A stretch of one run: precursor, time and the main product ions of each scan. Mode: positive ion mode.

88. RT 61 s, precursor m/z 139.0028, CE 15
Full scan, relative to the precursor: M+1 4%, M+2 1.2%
ms2 = [(110.0362, 575), (115.0562, 687), (122.0212, 575), (123.0267, 1000)]

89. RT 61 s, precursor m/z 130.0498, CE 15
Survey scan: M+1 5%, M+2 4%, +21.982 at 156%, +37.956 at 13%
ms2 = [(106.0635, 1000)]

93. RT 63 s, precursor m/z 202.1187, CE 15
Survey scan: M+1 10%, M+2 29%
ms2 = [(102.9417, 682), (112.0566, 451), (112.0935, 614), (114.9586, 386), (115.0427, 1000), (127.0852, 818), (131.9551, 705), (133.0902, 455), (134.0569, 318), (138.0579, 727), (144.1010, 545), (148.1110, 659), (157.0828, 318), (186.0548, 518)]

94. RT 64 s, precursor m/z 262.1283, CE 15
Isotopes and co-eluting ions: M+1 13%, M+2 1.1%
ms2 = [(101.0223, 166), (110.9492, 134), (112.9146, 170), (116.0194, 176), (118.0488, 277), (119.0507, 134), (120.0787, 188), (129.9847, 205), (130.0506, 295), (136.0755, 1000), (137.0830, 326), (139.9942, 152), (155.0134, 161), (161.0552, 161), (163.0135, 303), (163.9667, 303), (164.9184, 241), (172.0077, 143), (173.9632, 152), (177.0786, 196), (180.0999, 179), (180.1225, 170), (188.8856, 204), (190.0577, 214), (192.9335, 268), (195.9674, 357), (200.1119, 188), (201.0947, 161), (202.0487, 312), (202.9832, 188), (216.9328, 375), (220.0406, 250), (220.9152, 214), (245.9225, 179), (260.2450, 241), (262.1284, 348)]

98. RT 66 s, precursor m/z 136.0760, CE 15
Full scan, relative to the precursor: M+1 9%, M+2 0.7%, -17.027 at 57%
ms2 = [(107.0495, 1000), (117.0560, 323), (122.0235, 301), (136.0777, 538)]

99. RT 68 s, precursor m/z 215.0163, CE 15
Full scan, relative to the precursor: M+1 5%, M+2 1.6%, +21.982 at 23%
ms2 = [(107.0483, 122), (110.9776, 122), (112.0748, 1000), (116.0486, 148), (118.0672, 183), (119.0451, 270), (119.0522, 217), (123.0607, 276), (129.1011, 783), (133.9092, 165), (136.0771, 715), (136.9304, 722), (139.0043, 391), (141.0079, 244), (143.0372, 174), (144.0827, 287), (145.0786, 156), (149.0711, 130), (151.0083, 156), (152.0539, 130), (156.0356, 139), (157.0940, 285), (158.0813, 878), (158.0995, 130), (158.1727, 183), (170.1184, 217), (171.0117, 156), (203.0194, 144), (203.0271, 372), (206.8255, 270)]

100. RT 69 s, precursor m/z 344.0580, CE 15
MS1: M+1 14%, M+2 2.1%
ms2 = [(122.0662, 684), (122.9739, 790), (126.0903, 474), (130.8762, 579), (136.9314, 631), (138.9814, 842), (140.0037, 737), (142.9402, 553), (151.9137, 500), (154.8972, 658), (166.9997, 921), (169.0145, 553), (169.0304, 500), (170.0437, 895), (183.0797, 921), (183.9940, 737), (186.0579, 816), (190.1006, 526), (192.0472, 500), (194.8799, 493), (196.0257, 1000), (200.1220, 631), (203.9524, 658), (213.9640, 602), (217.9332, 500), (217.9530, 921), (222.0532, 500), (228.9092, 790), (237.1106, 710), (240.0472, 684), (241.1403, 526), (242.0038, 658), (283.2431, 710), (300.8427, 684), (302.0214, 605), (330.0760, 763)]

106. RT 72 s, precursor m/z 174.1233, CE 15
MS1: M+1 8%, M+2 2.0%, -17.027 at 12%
ms2 = [(103.0564, 330), (108.0553, 216), (114.0679, 205), (118.9220, 193), (120.0789, 216), (121.0407, 193), (130.0625, 1000), (132.0463, 273), (150.9359, 227), (158.0980, 159), (163.0605, 170), (174.1239, 693)]

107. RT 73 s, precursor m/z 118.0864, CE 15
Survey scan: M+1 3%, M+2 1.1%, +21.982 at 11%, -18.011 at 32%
ms2 = [(107.0750, 449), (118.0875, 1000)]

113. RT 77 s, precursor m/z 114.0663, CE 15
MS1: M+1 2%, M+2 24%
ms2 = [(114.0660, 1000)]

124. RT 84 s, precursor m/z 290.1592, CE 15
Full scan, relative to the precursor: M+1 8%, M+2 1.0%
ms2 = [(103.0545, 400), (111.0454, 525), (111.9826, 550), (112.0203, 525), (123.0461, 574), (131.9532, 475), (134.8921, 550), (135.0409, 375), (142.0863, 600), (144.0873, 375), (146.0257, 500), (153.0547, 1000), (153.0677, 500), (155.9167, 625), (158.0602, 475), (159.0290, 625), (162.9687, 400), (171.0360, 550), (177.9616, 494), (185.0226, 550), (185.9341, 400), (189.0456, 750), (195.0374, 525), (195.9980, 648), (197.0473, 875), (199.0566, 475), (202.0487, 450), (202.1109, 400), (204.0871, 416), (206.9791, 375), (209.0001, 900), (212.0183, 375), (218.1207, 900), (227.1059, 375), (231.8648, 675), (266.3254, 475)]

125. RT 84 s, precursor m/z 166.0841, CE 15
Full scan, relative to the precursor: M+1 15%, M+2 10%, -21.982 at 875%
ms2 = [(100.0743, 1000), (103.0510, 295), (105.0522, 321), (122.0594, 294), (122.0632, 404), (124.0506, 680), (125.0541, 302), (126.0534, 334), (148.0402, 283), (149.0467, 302), (150.0283, 302), (152.0104, 340), (153.0699, 528), (154.0621, 321), (166.0845, 447)]

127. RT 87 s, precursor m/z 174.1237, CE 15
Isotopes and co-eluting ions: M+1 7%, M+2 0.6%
ms2 = [(104.9939, 470), (117.9374, 210), (118.0665, 433), (118.9199, 198), (130.0633, 260), (132.0435, 1000), (135.0558, 173), (146.9775, 321), (156.9688, 235), (158.0594, 322), (174.1239, 223)]

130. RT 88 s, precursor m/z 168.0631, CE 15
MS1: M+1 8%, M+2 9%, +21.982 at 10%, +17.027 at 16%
ms2 = [(103.0068, 590), (110.0714, 394), (125.0689, 508), (140.0540, 262), (141.0409, 279), (141.0660, 361), (142.0887, 1000), (151.0312, 295), (152.0361, 325), (152.0743, 279), (156.0638, 312)]

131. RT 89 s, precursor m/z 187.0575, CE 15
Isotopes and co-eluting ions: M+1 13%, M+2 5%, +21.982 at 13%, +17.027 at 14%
ms2 = [(110.0583, 722), (112.0210, 500), (119.0355, 583), (122.9552, 389), (123.1010, 472), (126.1256, 472), (129.0123, 417), (130.0637, 444), (141.0556, 500), (146.8473, 1000), (172.1307, 472)]

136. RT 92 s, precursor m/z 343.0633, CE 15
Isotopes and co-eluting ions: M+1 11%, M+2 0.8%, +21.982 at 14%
ms2 = [(102.0530, 419), (105.0696, 333), (108.0431, 333), (120.9469, 711), (124.0782, 422), (136.9331, 600), (138.8554, 422), (140.9653, 422), (141.1075, 511), (144.1456, 467), (151.9435, 467), (152.0053, 422), (160.0966, 489), (164.9903, 333), (166.0509, 755), (167.0309, 511), (168.0372, 467), (171.8774, 400), (185.0546, 333), (189.0269, 578), (189.9942, 355), (200.0179, 511), (203.0817, 711), (207.9961, 844), (212.0693, 800), (213.9041, 489), (229.1511, 422), (237.0382, 467), (241.0766, 444), (252.2104, 444), (252.8945, 511), (282.0261, 378), (282.8438, 578), (286.7903, 422), (305.9810, 622), (343.0591, 1000)]

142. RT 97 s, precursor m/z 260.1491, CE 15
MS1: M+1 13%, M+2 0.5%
ms2 = [(101.0404, 167), (113.9058, 146), (114.0667, 344), (114.9475, 156), (117.9842, 227), (117.9883, 262), (118.0362, 385), (118.0647, 250), (120.9989, 186), (122.9852, 333), (123.9593, 229), (124.8739, 198), (124.9910, 198), (127.0491, 333), (127.0554, 167), (130.0524, 236), (132.0264, 229), (137.9861, 146), (138.0450, 154), (141.0205, 167), (143.0169, 184), (144.1024, 1000), (145.0523, 193), (148.9074, 208), (150.9820, 219), (152.9902, 146), (154.9823, 292), (161.0050, 417), (169.9066, 406), (170.0983, 167), (185.0666, 229), (196.0627, 375), (220.0972, 198), (232.8844, 188), (245.1645, 479), (260.1493, 967)]

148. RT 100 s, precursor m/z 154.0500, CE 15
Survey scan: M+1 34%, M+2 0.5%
ms2 = [(109.0452, 162), (110.0368, 132), (110.0598, 302), (110.0713, 154), (112.9908, 198), (130.0628, 566), (136.0141, 1000), (139.0022, 690), (140.0063, 162), (154.0476, 131)]

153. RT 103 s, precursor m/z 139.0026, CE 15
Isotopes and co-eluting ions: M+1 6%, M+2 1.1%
ms2 = [(133.2186, 1000)]

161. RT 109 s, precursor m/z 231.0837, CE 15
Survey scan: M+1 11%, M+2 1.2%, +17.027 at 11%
ms2 = [(101.0413, 353), (105.0330, 365), (107.0495, 1000), (108.0581, 958), (110.0605, 550), (114.0388, 437), (118.0635, 338), (121.0925, 367), (125.0299, 336), (126.0920, 621), (128.0718, 338), (131.0488, 367), (140.0492, 381), (143.9412, 832), (144.0748, 349), (145.0411, 395), (146.0622, 663), (146.0882, 324), (150.0560, 381), (151.0354, 338), (158.0499, 367), (159.0585, 381), (170.0696, 621), (171.0667, 344), (175.9182, 338), (180.0465, 367), (184.1139, 465), (186.0530, 648), (186.0898, 423), (187.0399, 395), (187.0818, 366), (188.1056, 578), (198.0751, 353), (203.1641, 395), (216.0643, 494), (217.0439, 338)]

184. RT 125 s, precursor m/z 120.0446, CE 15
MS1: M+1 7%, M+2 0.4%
ms2 = [(103.0540, 1000)]

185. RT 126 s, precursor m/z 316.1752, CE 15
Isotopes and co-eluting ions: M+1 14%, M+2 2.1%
ms2 = [(109.0653, 899), (110.0701, 123), (115.0552, 177), (119.0845, 225), (123.0810, 128), (137.0583, 1000), (138.0635, 205), (139.9999, 123), (140.0657, 97), (144.1018, 243), (146.0586, 106), (154.0660, 123), (159.0425, 151), (162.0317, 103), (166.2114, 143), (175.9759, 100), (176.9609, 194), (178.0871, 123), (183.0621, 103), (185.1056, 100), (187.0430, 131), (189.9692, 114), (193.0626, 103), (199.0632, 134), (199.0790, 163), (211.0944, 243), (212.0980, 191), (215.0740, 111), (242.0788, 231), (254.0547, 157), (256.0990, 100), (268.0645, 154), (274.1348, 117), (276.1209, 97), (287.0237, 106), (316.1718, 676)]

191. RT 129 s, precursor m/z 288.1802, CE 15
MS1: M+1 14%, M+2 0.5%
ms2 = [(103.0518, 338), (103.0548, 390), (110.0700, 748), (116.0495, 406), (118.0651, 332), (121.0657, 295), (124.0749, 295), (130.0892, 1000), (136.9917, 295), (137.0627, 443), (141.0709, 323), (143.0873, 526), (146.0606, 958), (153.0222, 424), (154.0611, 563), (163.0557, 332), (172.1125, 424), (179.1155, 286), (188.1106, 388), (194.0523, 305), (197.0735, 388), (200.0721, 323), (204.0372, 443), (204.0778, 305), (205.0969, 305), (207.1008, 323), (215.0560, 314), (217.0923, 415), (219.1145, 443), (219.2023, 332), (220.9912, 351), (227.0834, 545), (227.1205, 406), (230.0975, 332), (233.0745, 305), (245.0682, 332)]

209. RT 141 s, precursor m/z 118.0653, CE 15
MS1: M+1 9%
ms2 = [(115.0543, 82), (118.0653, 1000)]

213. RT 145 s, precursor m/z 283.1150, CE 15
ms2 = [(103.0561, 118), (107.0472, 89), (110.9879, 151), (123.0780, 77), (126.0572, 203), (130.0658, 1000), (133.9828, 157), (141.0755, 160), (143.0854, 77), (151.0419, 137), (154.0649, 146), (154.1040, 117), (155.0719, 157), (155.9765, 103), (157.1060, 83), (158.0610, 109), (162.9611, 137), (167.0740, 234), (168.0791, 283), (168.9215, 89), (180.9927, 77), (181.0744, 89), (184.0747, 85), (185.0887, 74), (191.0345, 97), (197.0685, 80), (199.1202, 74), (210.0683, 77), (211.1294, 86), (218.0466, 77), (219.1192, 77), (220.0975, 97), (226.1111, 100), (238.0725, 89), (239.1223, 109), (241.0968, 103)]

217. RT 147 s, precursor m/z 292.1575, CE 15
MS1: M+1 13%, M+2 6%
ms2 = [(102.0911, 120), (103.0550, 381), (104.0601, 155), (119.0189, 180), (119.8763, 130), (127.1711, 300), (129.0666, 159), (130.0529, 145), (130.0830, 151), (130.9725, 123), (135.0447, 427), (137.0324, 127), (137.0736, 257), (137.8191, 123), (139.0368, 120), (139.9247, 130), (144.1035, 240), (147.0438, 258), (148.0998, 211), (154.0882, 190), (169.0734, 141), (175.0018, 166), (177.8572, 190), (184.0116, 148), (188.0698, 152), (189.2209, 134), (196.8874, 173), (200.7941, 173), (213.0666, 130), (214.8256, 145), (217.1228, 162), (230.1409, 159), (237.0746, 148), (244.8483, 215), (283.1476, 138), (292.1581, 1000)]

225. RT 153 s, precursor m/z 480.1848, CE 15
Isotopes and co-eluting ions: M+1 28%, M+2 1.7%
ms2 = [(107.0851, 64), (115.0535, 59), (122.0357, 62), (137.0565, 70), (137.0604, 73), (139.9545, 64), (143.0495, 96), (160.0514, 62), (161.0618, 86), (173.1059, 62), (174.1369, 59), (175.0724, 107), (176.0258, 65), (188.0469, 89), (190.0741, 61), (203.0701, 1000), (204.0760, 252), (205.0750, 62), (206.1174, 76), (207.1028, 63), (215.0759, 76), (216.0094, 123), (233.0279, 68), (249.0584, 74), (252.0438, 59), (304.1179, 96), (304.1537, 447), (304.1727, 57), (305.1443, 71), (307.1208, 59), (308.1808, 70), (308.1914, 167), (326.0797, 164), (375.9403, 57), (408.1762, 76), (463.1854, 103)]

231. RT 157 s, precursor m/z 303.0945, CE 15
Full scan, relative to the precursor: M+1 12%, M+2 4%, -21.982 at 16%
ms2 = [(105.0695, 236), (107.0528, 291), (110.0690, 368), (117.0717, 351), (130.0673, 189), (133.0883, 202), (139.0975, 324), (140.0507, 439), (144.1004, 277), (153.9444, 189), (170.0627, 196), (171.0475, 189), (180.0996, 209), (187.0399, 196), (189.0774, 216), (189.1157, 237), (190.0910, 480), (198.0823, 209), (202.1716, 284), (215.1107, 245), (215.1221, 347), (215.8678, 304), (216.1521, 216), (220.0093, 230), (230.1376, 223), (234.2178, 439), (236.0283, 318), (237.0486, 209), (238.0116, 189), (243.0528, 203), (244.1232, 230), (246.0728, 1000), (249.1686, 223), (271.0723, 358), (288.0798, 230), (293.1280, 216)]

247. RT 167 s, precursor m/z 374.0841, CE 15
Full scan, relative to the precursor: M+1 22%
ms2 = [(106.0005, 387), (112.1177, 557), (120.0801, 634), (138.9845, 414), (151.9896, 375), (159.0023, 388), (198.2349, 1000), (198.2419, 492), (205.0926, 375), (212.0660, 479), (217.2688, 375), (226.9618, 388), (235.1328, 670), (245.0086, 414), (251.9501, 479), (256.9107, 466), (271.2364, 505), (272.0035, 427), (275.0942, 466), (276.1187, 414), (276.3171, 492), (282.1091, 388), (283.9473, 388), (297.1536, 440), (299.0208, 414), (300.0866, 440), (302.1561, 414), (321.3148, 647), (336.0455, 401), (340.2007, 388), (344.0993, 596), (348.8889, 388), (354.1844, 531), (357.9353, 570), (367.3260, 544), (368.6678, 440)]

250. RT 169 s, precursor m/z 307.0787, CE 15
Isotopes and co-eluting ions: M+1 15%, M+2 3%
ms2 = [(123.0171, 87), (123.0457, 34), (125.8889, 34), (132.9724, 33), (136.0242, 33), (137.0845, 34), (147.0113, 307), (147.9822, 593), (148.0155, 36), (148.9872, 42), (163.0075, 1000), (164.0070, 78), (164.9833, 52), (164.9999, 46), (165.0186, 70), (179.0655, 37), (181.0223, 46), (183.0820, 60), (183.0946, 37), (186.0564, 51), (195.0342, 49), (204.1028, 34), (206.0935, 34), (215.1039, 36), (218.0853, 34), (218.1045, 43), (223.0971, 42), (226.9695, 141), (228.1009, 37), (245.1147, 34), (247.8933, 40), (251.8461, 75), (266.0609, 37), (274.1248, 52), (290.1086, 75), (291.0839, 49)]

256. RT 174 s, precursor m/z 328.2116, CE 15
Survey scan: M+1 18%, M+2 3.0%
ms2 = [(101.0532, 346), (105.0688, 333), (106.1037, 500), (107.0853, 423), (121.0278, 370), (121.1017, 526), (128.0614, 436), (129.0711, 667), (131.0872, 718), (136.0473, 410), (141.1025, 449), (142.1036, 539), (146.0600, 346), (151.0432, 333), (152.0685, 449), (155.0741, 397), (155.0839, 359), (155.1155, 423), (163.1119, 628), (167.0144, 410), (167.0494, 513), (167.1074, 577), (173.0312, 492), (175.0742, 385), (189.0880, 628), (197.0553, 500), (201.0242, 449), (203.0749, 333), (209.0475, 885), (209.8741, 1000), (222.1058, 333), (227.8829, 474), (237.1665, 474), (242.0796, 590), (244.9535, 513), (328.2113, 525)]

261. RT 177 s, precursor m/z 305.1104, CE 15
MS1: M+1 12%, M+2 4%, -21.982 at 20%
ms2 = [(107.0474, 253), (110.9784, 284), (117.0714, 295), (121.0879, 305), (124.0097, 284), (126.9788, 316), (130.0451, 293), (137.0258, 412), (139.9805, 263), (144.0777, 242), (155.0859, 242), (156.0970, 568), (159.0120, 516), (166.0847, 707), (168.9229, 295), (177.0366, 600), (180.0675, 253), (180.1047, 505), (183.0699, 442), (186.9004, 263), (198.0690, 274), (200.1105, 242), (201.0415, 253), (208.0464, 242), (211.1093, 326), (217.0990, 263), (221.0345, 316), (222.0818, 347), (223.0613, 284), (224.0607, 463), (224.0718, 326), (227.0579, 253), (229.9036, 337), (243.1068, 326), (263.1264, 347), (305.1108, 1000)]

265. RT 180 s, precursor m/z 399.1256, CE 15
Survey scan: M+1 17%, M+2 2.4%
ms2 = [(104.0299, 87), (119.0833, 50), (125.0471, 37), (128.9669, 64), (133.9825, 33), (135.0802, 35), (145.1036, 38), (151.9476, 85), (161.0348, 85), (167.0409, 34), (175.0406, 40), (175.1075, 38), (198.1121, 42), (199.0211, 51), (219.0372, 51), (219.8096, 56), (220.1308, 38), (223.0939, 1000), (223.1864, 38), (225.0817, 60), (227.1250, 806), (248.0603, 46), (294.0936, 50), (294.9576, 44), (300.2909, 39), (300.9477, 33), (313.7838, 39), (314.9726, 33), (339.1134, 34), (359.4454, 60), (383.1022, 43), (383.1677, 37), (383.8001, 52), (388.1420, 40), (390.7932, 34), (399.1212, 35)]

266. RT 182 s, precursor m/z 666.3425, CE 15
ms2 = [(129.1022, 485), (142.0199, 344), (148.1154, 396), (162.0898, 408), (176.1173, 880), (181.1128, 816), (185.1613, 396), (193.9992, 383), (215.0006, 523), (225.0438, 370), (232.0203, 434), (243.0471, 344), (248.1183, 447), (265.1532, 868), (306.1666, 396), (312.2617, 485), (323.1013, 357), (327.1747, 332), (329.1761, 408), (330.1502, 548), (345.4007, 383), (369.2015, 535), (369.2093, 1000), (379.0504, 370), (418.9124, 459), (431.4821, 523), (435.2018, 650), (451.0198, 408), (584.0308, 485), (614.0674, 854), (619.3231, 574), (620.1148, 396), (625.0172, 383), (627.2456, 408), (646.0840, 804), (649.6379, 383)]

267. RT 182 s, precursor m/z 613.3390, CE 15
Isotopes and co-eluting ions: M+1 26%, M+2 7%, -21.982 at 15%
ms2 = [(121.0987, 158), (129.1034, 220), (134.0867, 138), (152.0575, 220), (155.0857, 213), (164.1414, 172), (188.0036, 151), (189.9436, 144), (203.1298, 131), (209.0693, 296), (243.0626, 179), (275.9715, 220), (276.1646, 254), (290.1086, 138), (301.0106, 131), (313.0851, 151), (315.1581, 254), (319.0937, 144), (325.9741, 131), (329.1613, 268), (339.0788, 151), (341.3786, 220), (359.0854, 131), (360.0743, 144), (362.9834, 254), (378.8769, 144), (388.1006, 144), (428.0512, 158), (446.0584, 261), (452.9658, 158), (481.1458, 206), (501.2919, 179), (544.1323, 172), (577.1295, 323), (596.2114, 138), (613.3372, 1000)]

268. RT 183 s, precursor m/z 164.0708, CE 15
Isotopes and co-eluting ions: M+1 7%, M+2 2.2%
ms2 = [(107.0477, 375), (109.0647, 464), (120.0821, 1000), (122.9898, 339), (131.0759, 589), (150.0253, 322), (152.0568, 375), (152.0901, 518)]

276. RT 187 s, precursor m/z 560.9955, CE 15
ms2 = [(126.9902, 247), (128.8496, 282), (157.1063, 337), (170.1224, 300), (181.1077, 300), (184.1817, 265), (185.1651, 1000), (194.0996, 265), (198.0861, 382), (211.1498, 241), (230.9809, 400), (238.0822, 241), (248.0867, 318), (250.1565, 300), (251.1133, 512), (251.7800, 241), (272.7773, 394), (333.2990, 394), (341.0789, 306), (355.1862, 438), (395.1449, 318), (398.1493, 412), (409.1113, 247), (412.0486, 259), (417.7310, 335), (450.1931, 247), (486.3003, 288), (490.7813, 294), (492.2617, 353), (497.9059, 276), (524.6257, 253), (525.6899, 265), (531.6310, 259), (536.5234, 247), (536.7203, 288), (543.3224, 406)]

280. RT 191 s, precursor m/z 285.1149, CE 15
ms2 = [(121.9818, 472), (128.0625, 415), (130.0670, 396), (132.0659, 453), (132.9051, 962), (134.1064, 490), (140.9991, 377), (147.0412, 377), (147.0687, 642), (157.0762, 1000), (158.0555, 396), (161.0291, 472), (167.0185, 415), (168.0689, 396), (169.0355, 472), (172.8636, 604), (174.0678, 490), (176.0374, 434), (183.0686, 434), (183.0975, 434), (184.8834, 736), (191.0764, 453), (195.8271, 415), (197.1319, 396), (202.0195, 812), (203.0007, 679), (204.0100, 698), (209.8734, 678), (212.0696, 509), (214.0735, 456), (214.0785, 711), (215.1256, 981), (219.0325, 566), (227.8888, 792), (229.0946, 434), (260.0444, 396)]

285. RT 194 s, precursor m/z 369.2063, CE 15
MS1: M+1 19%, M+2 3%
ms2 = [(107.0495, 163), (119.0887, 217), (130.0654, 236), (132.9040, 139), (133.9809, 224), (142.0910, 163), (144.9760, 175), (147.0146, 145), (159.9965, 314), (164.9223, 127), (172.9624, 175), (177.9451, 266), (186.0222, 127), (190.0621, 211), (191.0750, 320), (192.1589, 187), (197.1051, 121), (202.1328, 260), (210.0224, 139), (217.0314, 139), (245.9502, 236), (268.8949, 193), (275.0203, 175), (277.0735, 169), (310.1775, 193), (315.1937, 217), (316.0017, 139), (325.1637, 133), (330.1106, 133), (330.9555, 139), (348.2784, 145), (353.0668, 157), (354.1852, 236), (355.1393, 163), (357.4333, 175), (369.2038, 1000)]

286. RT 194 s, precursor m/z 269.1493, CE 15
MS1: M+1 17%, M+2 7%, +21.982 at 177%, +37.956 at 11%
ms2 = [(101.0291, 444), (102.0442, 611), (102.0552, 380), (115.0542, 352), (117.0713, 370), (130.0501, 368), (132.9035, 370), (133.9039, 389), (136.1131, 537), (140.0244, 389), (140.9856, 778), (144.1011, 463), (148.0447, 593), (148.9234, 685), (149.0213, 333), (149.9069, 352), (151.9143, 370), (153.0159, 424), (155.0857, 463), (156.0803, 500), (156.0889, 315), (165.0747, 352), (169.0781, 1000), (172.1111, 426), (174.8959, 352), (174.9696, 463), (179.1085, 389), (180.9217, 500), (192.9110, 444), (193.0698, 444), (194.1119, 463), (196.0962, 574), (196.1176, 407), (211.0744, 463), (213.1255, 315), (249.1309, 315)]

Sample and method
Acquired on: Waters SYNAPT G2-S
